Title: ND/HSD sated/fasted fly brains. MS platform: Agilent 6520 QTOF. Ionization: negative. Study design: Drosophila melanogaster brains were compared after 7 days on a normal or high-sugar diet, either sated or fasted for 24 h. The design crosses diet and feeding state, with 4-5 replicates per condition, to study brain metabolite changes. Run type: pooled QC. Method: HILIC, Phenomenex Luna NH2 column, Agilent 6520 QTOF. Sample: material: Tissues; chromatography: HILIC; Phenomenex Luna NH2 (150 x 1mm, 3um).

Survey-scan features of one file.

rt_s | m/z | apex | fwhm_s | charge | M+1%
1381 | 287.912 | 7.9e2 | 17 | - | -
1381 | 192.025 | 6.7e2 | 49 | - | -
1382 | 192.906 | 1.5e3 | 17 | - | -
1383 | 270.883 | 2.2e3 | 46 | - | -
1384 | 338.896 | 2.3e3 | 63 | - | -
1384 | 255.233 | 9.2e2 | 7 | - | -
1384 | 253.023 | 8.3e2 | 34 | - | -
1385 | 311.903 | 1.1e3 | 24 | - | -
1385 | 260.920 | 6.9e2 | 12 | - | -
1386 | 132.937 | 1.9e3 | 41 | - | -
1387 | 550.766 | 8.1e2 | 11 | - | -
1387 | 98.952 | 7.6e2 | 18 | - | -
1387 | 143.107 | 6.8e2 | 6 | - | -
1389 | 535.810 | 1.1e3 | 29 | - | -
1391 | 171.102 | 7.1e2 | 23 | - | -
1392 | 291.083 | 1.5e3 | 19 | - | -
1392 | 294.993 | 9.7e2 | 33 | - | -
1392 | 416.869 | 9.2e2 | 42 | - | -
1392 | 374.862 | 8.3e2 | 7 | - | -
1392 | 165.134 | 6.7e2 | 12 | - | -
1393 | 372.862 | 2.2e3 | 39 | - | -
1393 | 415.873 | 7.3e2 | 28 | - | -
1394 | 313.894 | 1.1e3 | 68 | - | -
1394 | 408.879 | 1.1e3 | 10 | - | -
1395 | 360.972 | 2.2e3 | 12 | - | -
1395 | 376.944 | 1.9e3 | 13 | - | -
1395 | 1002.922 | 1.6e3 | 221 | - | -
1395 | 378.989 | 1.4e3 | 25 | - | -
1395 | 458.922 | 1.3e3 | 13 | - | -
1395 | 253.019 | 9.8e2 | 30 | - | -
1395 | 257.926 | 9.3e2 | 9 | - | -
1395 | 171.137 | 8.8e2 | 9 | - | -
1395 | 536.895 | 7.2e2 | 13 | - | -
1396 | 186.977 | 1.2e3 | 10 | - | -
1396 | 285.049 | 8.9e2 | 49 | - | -
1396 | 374.855 | 7.8e2 | 16 | - | -
1397 | 517.040 | 1.4e3 | 17 | - | -
1397 | 432.829 | 1.3e3 | 116 | - | -
1397 | 150.942 | 8.0e2 | 29 | - | -
1398 | 518.849 | 8.9e2 | 46 | - | -
1398 | 285.098 | 8.1e2 | 55 | - | -
1398 | 259.920 | 7.2e2 | 10 | - | -
1399 | 302.052 | 1.8e3 | 13 | - | -
1400 | 214.916 | 1.6e3 | 19 | - | -
1400 | 343.073 | 1.5e3 | 25 | - | -
1400 | 312.979 | 9.9e2 | 20 | - | -
1401 | 330.903 | 2.3e3 | 61 | - | -
1401 | 78.960 | 7.2e2 | 33 | - | -
1401 | 283.265 | 6.7e2 | 36 | - | -
1402 | 255.234 | 1.1e3 | 110 | - | -
1402 | 318.890 | 8.3e2 | 28 | - | -
1403 | 137.937 | 1.1e3 | 101 | - | -
1403 | 116.029 | 7.1e2 | 12 | - | -
1403 | 260.920 | 7.0e2 | 22 | - | -
1404 | 177.039 | 8.8e2 | 13 | - | -
1405 | 270.933 | 1.0e3 | 17 | - | -
1405 | 612.788 | 6.9e2 | 15 | - | -
1407 | 390.868 | 2.1e3 | 83 | - | -
1407 | 458.827 | 7.5e2 | 20 | - | -
1408 | 98.953 | 7.4e2 | 50 | - | -
1408 | 287.911 | 7.0e2 | 6 | - | -
1409 | 132.938 | 1.9e3 | 28 | - | -
1409 | 192.905 | 1.8e3 | 36 | - | -
1409 | 259.923 | 1.1e3 | 39 | - | -
1409 | 413.821 | 8.2e2 | 9 | - | -
1409 | 208.072 | 8.2e2 | 10 | - | -
1409 | 134.974 | 7.0e2 | 24 | - | -
1410 | 415.873 | 7.9e2 | 24 | - | -
1411 | 272.881 | 1.6e3 | 105 | - | -
1411 | 462.067 | 1.3e3 | 13 | - | -
1411 | 230.533 | 1.3e3 | 15 | - | -
1411 | 176.937 | 1.2e3 | 35 | - | -
1411 | 457.831 | 7.5e2 | 50 | - | -
1412 | 288.913 | 1.8e3 | 86 | - | -
1412 | 230.530 | 1.3e3 | 14 | - | -
1412 | 114.927 | 9.8e2 | 41 | - | -
1412 | 138.938 | 9.2e2 | 40 | - | -
1414 | 306.077 | 1.0e3 | 106 | - | -
1415 | 186.975 | 1.6e3 | 22 | - | -
1415 | 1030.014 | 1.0e3 | 23 | - | -
1415 | 343.997 | 1.0e3 | 41 | - | -
1415 | 550.769 | 9.2e2 | 87 | - | -
1416 | 212.912 | 1.1e3 | 35 | - | -
1417 | 274.882 | 2.3e3 | 102 | - | -
1417 | 214.913 | 1.3e3 | 12 | - | -
1417 | 196.908 | 1.2e3 | 24 | - | -
1417 | 450.836 | 8.1e2 | 52 | - | -
1418 | 350.853 | 9.5e2 | 10 | - | -
1418 | 457.835 | 9.1e2 | 9 | - | -
1418 | 455.837 | 7.2e2 | 6 | - | -
1418 | 366.893 | 6.8e2 | 9 | - | -
1419 | 594.775 | 1.0e3 | 54 | - | -
1419 | 578.813 | 9.6e2 | 7 | - | -
1419 | 254.910 | 8.9e2 | 45 | - | -
1419 | 270.936 | 8.8e2 | 18 | - | -
1419 | 259.919 | 8.0e2 | 14 | - | -
1419 | 209.933 | 6.8e2 | 9 | - | -
1420 | 214.916 | 1.7e3 | 21 | - | -
1420 | 1000.925 | 1.6e3 | 139 | - | -
1420 | 116.964 | 1.5e3 | 41 | - | -
1420 | 157.122 | 1.1e3 | 88 | - | -
1420 | 233.040 | 9.1e2 | 7 | - | -
1420 | 276.878 | 6.8e2 | 14 | - | -
1421 | 186.978 | 1.2e3 | 14 | - | -
1421 | 492.803 | 7.2e2 | 10 | - | -
1422 | 577.820 | 7.0e2 | 111 | - | -
1423 | 129.057 | 1.2e3 | 93 | - | -
1424 | 348.917 | 6.6e2 | 13 | - | -
1425 | 287.912 | 7.7e2 | 36 | - | -
1426 | 132.937 | 1.9e3 | 92 | - | -
1426 | 353.858 | 1.3e3 | 68 | - | -
1426 | 364.889 | 1.1e3 | 60 | - | -
1427 | 413.826 | 9.5e2 | 21 | - | -
1427 | 431.835 | 8.4e2 | 76 | - | -
1427 | 233.047 | 7.3e2 | 9 | - | -
1427 | 392.861 | 6.9e2 | 30 | - | -
1428 | 312.981 | 1.3e3 | 32 | - | -
1429 | 176.939 | 9.7e2 | 14 | - | -
1429 | 295.889 | 7.7e2 | 13 | - | -
1430 | 171.103 | 9.7e2 | 10 | - | -
1430 | 458.830 | 8.3e2 | 57 | - | -
1430 | 260.918 | 7.4e2 | 18 | - | -
1430 | 373.858 | 6.8e2 | 27 | - | -
1431 | 194.937 | 2.3e3 | 81 | - | -
1431 | 330.904 | 2.3e3 | 44 | - | -
1431 | 157.089 | 1.1e3 | 15 | - | -
1431 | 314.892 | 9.2e2 | 13 | - | -
1431 | 235.917 | 8.7e2 | 10 | - | -
1431 | 318.887 | 8.6e2 | 23 | - | -
1432 | 414.873 | 2.3e3 | 93 | 1 | 42
1432 | 294.995 | 9.5e2 | 8 | - | -
1432 | 374.854 | 9.1e2 | 53 | - | -
1432 | 638.785 | 8.5e2 | 21 | - | -
1432 | 285.047 | 7.9e2 | 11 | - | -
1433 | 236.915 | 7.4e2 | 26 | - | -
1434 | 255.232 | 9.8e2 | 13 | - | -
1434 | 332.896 | 7.1e2 | 19 | - | -
1434 | 491.802 | 6.9e2 | 48 | - | -
1435 | 314.886 | 1.0e3 | 9 | - | -
1436 | 235.921 | 8.6e2 | 9 | - | -
1437 | 371.869 | 1.4e3 | 50 | - | -
1437 | 259.922 | 7.1e2 | 19 | - | -
1437 | 334.870 | 6.7e2 | 16 | - | -
1437 | 276.881 | 6.6e2 | 18 | - | -
1438 | 404.057 | 1.2e3 | 18 | - | -
1438 | 253.019 | 9.2e2 | 11 | - | -
1438 | 580.811 | 7.0e2 | 30 | - | -
1439 | 414.876 | 2.2e3 | 20 | - | -
1439 | 463.999 | 1.4e3 | 25 | - | -
1439 | 167.026 | 7.6e2 | 13 | - | -
1439 | 656.797 | 7.3e2 | 22 | - | -
1439 | 158.928 | 6.8e2 | 14 | - | -
1439 | 134.975 | 6.6e2 | 8 | - | -
1440 | 257.925 | 1.2e3 | 44 | - | -
1440 | 212.913 | 8.5e2 | 34 | - | -
1440 | 318.890 | 8.3e2 | 29 | - | -
1440 | 195.038 | 6.8e2 | 12 | - | -
1441 | 194.908 | 2.2e3 | 16 | - | -
1441 | 808.117 | 1.7e3 | 17 | 1 | 42
1442 | 443.023 | 2.3e3 | 14 | - | -
1442 | 291.085 | 2.0e3 | 30 | - | -
1442 | 116.965 | 1.4e3 | 25 | - | -
1442 | 378.991 | 1.2e3 | 72 | - | -
1443 | 519.994 | 2.1e3 | 17 | - | -
1443 | 155.062 | 7.5e2 | 133 | - | -
1443 | 455.837 | 6.8e2 | 39 | - | -
1445 | 270.936 | 1.0e3 | 20 | - | -
1445 | 450.832 | 8.8e2 | 15 | - | -
1445 | 98.953 | 7.2e2 | 46 | - | -
1445 | 193.052 | 7.1e2 | 27 | - | -
1446 | 184.986 | 6.8e2 | 30 | - | -
1447 | 259.920 | 1.0e3 | 15 | - | -
1447 | 157.090 | 9.7e2 | 6 | - | -
1447 | 350.852 | 8.3e2 | 42 | - | -
1447 | 413.877 | 7.9e2 | 32 | - | -
1448 | 413.825 | 9.6e2 | 8 | - | -
1449 | 312.984 | 1.3e3 | 8 | - | -
1449 | 468.848 | 9.0e2 | 12 | - | -
1449 | 254.917 | 8.6e2 | 10 | - | -
1449 | 458.835 | 6.6e2 | 6 | - | -
1451 | 378.996 | 9.3e2 | 11 | - | -
1452 | 427.009 | 1.7e3 | 18 | - | -
1452 | 486.857 | 7.6e2 | 73 | - | -
1453 | 285.047 | 8.7e2 | 18 | - | -
1456 | 314.895 | 1.0e3 | 12 | - | -
1457 | 288.911 | 1.6e3 | 9 | - | -
1457 | 553.811 | 6.6e2 | 10 | - | -
1458 | 197.039 | 2.3e3 | 14 | - | -
1458 | 157.086 | 1.0e3 | 22 | - | -
1458 | 373.863 | 9.3e2 | 10 | - | -
1458 | 364.892 | 8.1e2 | 30 | - | -
1458 | 306.073 | 6.8e2 | 8 | - | -
1459 | 291.083 | 1.9e3 | 13 | - | -
1459 | 254.909 | 7.2e2 | 10 | - | -
1460 | 408.878 | 1.2e3 | 33 | - | -
1463 | 594.778 | 1.0e3 | 61 | - | -
1467 | 416.873 | 1.0e3 | 57 | - | -
1467 | 269.006 | 7.1e2 | 7 | - | -
1468 | 656.793 | 7.6e2 | 25 | - | -
1469 | 176.043 | 1.0e3 | 16 | - | -
1469 | 157.122 | 1.0e3 | 35 | - | -
1469 | 295.887 | 7.3e2 | 11 | - | -
1469 | 450.830 | 7.3e2 | 16 | - | -
1469 | 184.987 | 6.8e2 | 24 | - | -
1470 | 212.912 | 1.0e3 | 28 | - | -
1470 | 208.071 | 9.0e2 | 85 | - | -
1470 | 468.845 | 8.9e2 | 79 | - | -
1470 | 94.981 | 8.9e2 | 12 | - | -
1471 | 122.034 | 1.7e3 | 41 | - | -
1471 | 344.001 | 7.0e2 | 17 | - | -
1472 | 415.874 | 1.0e3 | 28 | - | -
1473 | 350.855 | 9.6e2 | 21 | - | -
1473 | 236.916 | 6.9e2 | 8 | - | -
1473 | 158.932 | 6.6e2 | 8 | - | -
1474 | 212.917 | 8.2e2 | 9 | - | -
1474 | 332.896 | 7.9e2 | 15 | - | -
1474 | 492.799 | 7.6e2 | 18 | - | -
1475 | 353.860 | 1.2e3 | 19 | - | -
1475 | 413.828 | 1.1e3 | 17 | - | -
1475 | 314.895 | 9.9e2 | 20 | - | -
1475 | 270.935 | 9.3e2 | 21 | - | -
1475 | 138.938 | 7.9e2 | 35 | - | -
1476 | 116.965 | 1.4e3 | 46 | - | -
1476 | 285.047 | 8.6e2 | 9 | - | -
1477 | 255.233 | 9.9e2 | 27 | - | -
1477 | 155.060 | 6.8e2 | 8 | - | -
1478 | 186.975 | 1.7e3 | 43 | - | -
1478 | 318.889 | 1.1e3 | 12 | - | -
1478 | 968.003 | 1.1e3 | 54 | - | -
1478 | 392.863 | 8.4e2 | 37 | - | -
1478 | 235.918 | 7.8e2 | 41 | - | -
1478 | 269.010 | 6.9e2 | 13 | - | -
1480 | 577.828 | 7.9e2 | 6 | - | -
1481 | 505.988 | 1.5e3 | 43 | - | -
1481 | 311.905 | 1.4e3 | 11 | - | -
1481 | 285.050 | 1.0e3 | 21 | - | -
1481 | 193.051 | 7.7e2 | 19 | - | -
1481 | 259.923 | 7.4e2 | 24 | - | -
1482 | 378.995 | 1.1e3 | 4 | - | -
1482 | 457.832 | 1.0e3 | 72 | - | -
1482 | 254.956 | 7.6e2 | 7 | - | -
1482 | 364.888 | 7.3e2 | 32 | - | -
1483 | 382.551 | 7.6e2 | 25 | - | -
1483 | 345.010 | 6.8e2 | 13 | - | -
1484 | 450.834 | 9.8e2 | 50 | - | -
1484 | 332.889 | 7.1e2 | 17 | - | -
1485 | 440.875 | 1.0e3 | 98 | - | -
1485 | 691.975 | 1.0e3 | 18 | - | -
1485 | 285.100 | 6.7e2 | 23 | - | -
1486 | 260.921 | 8.0e2 | 20 | - | -
1487 | 490.802 | 1.6e3 | 174 | - | -
1487 | 288.912 | 1.5e3 | 47 | - | -
1488 | 374.855 | 9.5e2 | 27 | - | -
1488 | 579.815 | 8.8e2 | 56 | - | -
1489 | 612.785 | 8.9e2 | 90 | - | -
1489 | 550.773 | 7.4e2 | 12 | - | -
1489 | 295.885 | 7.3e2 | 23 | - | -
1490 | 1002.922 | 1.4e3 | 47 | - | -
1491 | 354.855 | 1.5e3 | 136 | - | -
1491 | 533.811 | 1.1e3 | 53 | - | -
1492 | 486.857 | 9.2e2 | 34 | - | -
1493 | 176.938 | 1.2e3 | 19 | - | -
1493 | 116.968 | 1.0e3 | 13 | - | -
1493 | 458.830 | 1.0e3 | 53 | - | -
1493 | 577.820 | 7.7e2 | 31 | - | -
1494 | 259.921 | 9.5e2 | 22 | - | -
1494 | 579.819 | 8.6e2 | 18 | - | -
1494 | 155.062 | 7.5e2 | 32 | - | -
1494 | 343.999 | 7.2e2 | 18 | - | -
1494 | 208.070 | 6.7e2 | 11 | - | -
1495 | 353.856 | 1.2e3 | 7 | - | -
1495 | 517.851 | 8.5e2 | 48 | - | -
1495 | 659.924 | 7.1e2 | 30 | - | -
1496 | 168.963 | 7.3e2 | 16 | - | -
1496 | 348.909 | 6.6e2 | 22 | - | -
1497 | 312.979 | 1.3e3 | 11 | - | -
1497 | 332.892 | 9.6e2 | 15 | - | -
1497 | 374.860 | 9.2e2 | 19 | - | -
1497 | 603.927 | 7.3e2 | 18 | - | -
1498 | 272.881 | 1.6e3 | 31 | 1 | 24
1498 | 338.988 | 1.1e3 | 11 | - | -
1498 | 313.894 | 1.1e3 | 58 | - | -
1499 | 314.890 | 1.6e3 | 21 | - | -
1499 | 196.905 | 1.2e3 | 12 | - | -
1499 | 424.006 | 6.9e2 | 23 | - | -
1500 | 563.940 | 1.7e3 | 43 | 1 | 23
1500 | 463.998 | 1.6e3 | 44 | - | -
1500 | 479.973 | 1.6e3 | 48 | - | -
1500 | 372.967 | 1.4e3 | 10 | 1 | 29
1500 | 253.017 | 1.0e3 | 24 | - | -
1500 | 285.103 | 9.9e2 | 5 | - | -
1500 | 500.839 | 8.0e2 | 33 | - | -
1500 | 343.994 | 7.0e2 | 11 | - | -
1501 | 578.817 | 1.7e3 | 138 | - | -
1501 | 443.021 | 1.6e3 | 38 | - | -
1501 | 371.869 | 1.6e3 | 38 | - | -
1501 | 638.784 | 1.0e3 | 50 | - | -
1501 | 260.917 | 9.7e2 | 11 | - | -
1501 | 254.914 | 8.9e2 | 6 | - | -
1501 | 580.813 | 8.7e2 | 56 | - | -
1501 | 316.973 | 8.4e2 | 10 | - | -
1501 | 158.927 | 7.5e2 | 51 | - | -
1502 | 481.977 | 1.5e3 | 15 | - | -
1502 | 157.088 | 1.3e3 | 33 | - | -
1502 | 691.977 | 1.0e3 | 14 | - | -
1502 | 477.838 | 9.0e2 | 106 | - | -
1502 | 579.812 | 8.6e2 | 8 | - | -
1502 | 468.847 | 7.9e2 | 19 | - | -
1503 | 996.011 | 2.1e3 | 150 | 1 | 24
1503 | 214.914 | 1.3e3 | 64 | - | -
1503 | 416.872 | 1.2e3 | 49 | - | -
1503 | 352.991 | 7.0e2 | 12 | - | -
1504 | 196.910 | 9.8e2 | 11 | - | -
1504 | 157.122 | 9.6e2 | 16 | - | -
1504 | 236.910 | 9.2e2 | 18 | - | -
1504 | 399.862 | 7.2e2 | 61 | - | -
1505 | 192.904 | 1.7e3 | 89 | - | -
1505 | 413.824 | 1.3e3 | 5 | - | -
1505 | 457.831 | 1.1e3 | 22 | - | -
1505 | 431.833 | 9.0e2 | 62 | - | -
1505 | 582.954 | 8.8e2 | 15 | - | -
1505 | 413.871 | 8.3e2 | 9 | - | -
1505 | 373.862 | 7.0e2 | 31 | - | -
1505 | 295.888 | 6.6e2 | 5 | - | -
1506 | 311.902 | 1.5e3 | 123 | - | -
1506 | 523.988 | 1.5e3 | 43 | - | -
1506 | 312.983 | 1.1e3 | 8 | - | -
1506 | 176.046 | 1.1e3 | 40 | - | -
1506 | 285.050 | 1.0e3 | 13 | - | -
1506 | 176.935 | 9.7e2 | 10 | - | -
1506 | 440.871 | 9.1e2 | 9 | - | -
1506 | 235.917 | 8.4e2 | 6 | - | -
1506 | 455.838 | 7.8e2 | 36 | - | -
1506 | 285.097 | 7.4e2 | 12 | - | -
1507 | 259.925 | 7.4e2 | 13 | - | -
1508 | 552.817 | 1.6e3 | 116 | - | -
1509 | 477.845 | 7.2e2 | 24 | - | -
1510 | 536.816 | 1.2e3 | 6 | - | -
1510 | 350.861 | 8.8e2 | 13 | - | -
1511 | 519.853 | 6.9e2 | 23 | - | -
1512 | 426.034 | 1.3e3 | 6 | - | -
1512 | 450.845 | 8.0e2 | 6 | - | -
1512 | 550.775 | 6.8e2 | 11 | - | -
1513 | 638.780 | 6.6e2 | 13 | - | -
1515 | 505.997 | 1.3e3 | 11 | - | -
1515 | 270.938 | 9.2e2 | 10 | - | -
1516 | 612.796 | 6.9e2 | 14 | - | -
1517 | 479.985 | 1.1e3 | 11 | - | -
1517 | 500.853 | 6.6e2 | 5 | - | -
1518 | 443.021 | 1.2e3 | 16 | - | -
1518 | 392.863 | 8.0e2 | 36 | - | -
1518 | 413.881 | 7.5e2 | 10 | - | -
1518 | 177.040 | 6.7e2 | 8 | - | -
1519 | 450.837 | 8.3e2 | 21 | - | -
1520 | 374.859 | 9.8e2 | 8 | - | -
1522 | 523.986 | 9.5e2 | 21 | - | -
1522 | 208.070 | 8.1e2 | 7 | - | -
1523 | 116.965 | 1.2e3 | 22 | - | -
1523 | 517.853 | 7.4e2 | 37 | - | -
1526 | 374.857 | 9.6e2 | 22 | - | -
1526 | 554.814 | 9.4e2 | 91 | - | -
1527 | 563.938 | 1.2e3 | 18 | - | -
1527 | 535.087 | 9.3e2 | 4 | - | -
1528 | 371.869 | 1.3e3 | 49 | - | -
1529 | 255.233 | 9.9e2 | 34 | - | -
1529 | 477.838 | 8.5e2 | 30 | - | -
1529 | 579.812 | 7.7e2 | 6 | - | -
1530 | 373.860 | 8.4e2 | 38 | - | -
1531 | 380.906 | 7.3e2 | 4 | - | -
1532 | 259.921 | 9.4e2 | 33 | - | -
1532 | 612.784 | 9.0e2 | 47 | 1 | 47
1532 | 295.887 | 7.8e2 | 19 | - | -
1533 | 479.970 | 1.0e3 | 23 | - | -
1533 | 350.853 | 8.9e2 | 37 | - | -
1533 | 440.877 | 8.3e2 | 9 | - | -
1534 | 138.936 | 1.8e3 | 9 | - | -
1534 | 535.809 | 1.7e3 | 104 | - | -
1534 | 536.807 | 1.7e3 | 209 | - | -
1534 | 518.849 | 1.4e3 | 147 | - | -
1534 | 257.925 | 1.4e3 | 23 | - | -
1534 | 535.083 | 1.2e3 | 5 | 2 | 72
1534 | 550.769 | 1.1e3 | 95 | - | -
1534 | 212.913 | 9.9e2 | 24 | - | -
1534 | 184.989 | 8.4e2 | 8 | - | -
1534 | 175.953 | 7.6e2 | 35 | - | -
1534 | 94.982 | 7.2e2 | 19 | - | -
1535 | 490.802 | 2.1e3 | 111 | 1 | 39
1535 | 408.879 | 1.5e3 | 106 | - | -
1535 | 432.830 | 1.4e3 | 149 | - | -
1535 | 312.978 | 1.4e3 | 20 | - | -
1535 | 338.986 | 1.3e3 | 37 | - | -
1535 | 157.088 | 1.3e3 | 29 | - | -
1535 | 443.017 | 1.2e3 | 16 | - | -
1535 | 318.888 | 1.1e3 | 83 | - | -
1535 | 176.938 | 1.1e3 | 7 | - | -
1535 | 116.967 | 1.1e3 | 7 | - | -
1535 | 208.072 | 9.9e2 | 18 | - | -
1535 | 579.814 | 9.4e2 | 19 | - | -
1535 | 468.848 | 9.4e2 | 31 | - | -
1535 | 577.819 | 8.6e2 | 35 | - | -
